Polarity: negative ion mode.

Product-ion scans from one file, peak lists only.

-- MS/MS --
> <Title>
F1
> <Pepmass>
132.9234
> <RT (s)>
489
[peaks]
mz[132.9234]=9
mz[115.9208]=100

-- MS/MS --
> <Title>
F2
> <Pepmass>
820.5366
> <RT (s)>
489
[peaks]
mz[820.5361]=100

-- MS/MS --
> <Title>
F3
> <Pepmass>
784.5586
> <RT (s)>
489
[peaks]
mz[784.5587]=100

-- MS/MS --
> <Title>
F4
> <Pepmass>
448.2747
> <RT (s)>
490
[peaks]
mz[448.2743]=100
mz[447.2756]=40

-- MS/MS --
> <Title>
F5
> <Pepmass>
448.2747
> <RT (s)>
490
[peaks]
mz[448.2746]=100
mz[404.2845]=45
mz[80.9651]=54

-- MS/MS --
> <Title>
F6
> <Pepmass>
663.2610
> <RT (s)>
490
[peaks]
mz[663.2611]=100

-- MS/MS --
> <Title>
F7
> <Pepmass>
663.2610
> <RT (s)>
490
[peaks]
mz[663.2611]=65
mz[196.8947]=100
mz[180.8998]=5
mz[178.8842]=17
mz[78.9588]=5

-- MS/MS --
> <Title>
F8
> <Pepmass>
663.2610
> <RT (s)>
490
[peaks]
mz[663.2614]=71
mz[196.8950]=100
mz[180.9002]=5
mz[178.8846]=14
mz[78.9588]=6

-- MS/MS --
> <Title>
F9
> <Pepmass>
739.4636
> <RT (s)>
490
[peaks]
mz[739.4639]=100

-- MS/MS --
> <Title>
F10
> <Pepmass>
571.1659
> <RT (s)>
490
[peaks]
mz[571.1662]=100
mz[555.1348]=7
mz[149.0011]=30
mz[78.9590]=65

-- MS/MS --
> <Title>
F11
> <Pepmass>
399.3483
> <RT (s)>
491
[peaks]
mz[399.3482]=100

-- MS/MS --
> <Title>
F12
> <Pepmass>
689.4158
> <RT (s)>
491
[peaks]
mz[689.4157]=100
mz[96.9602]=17
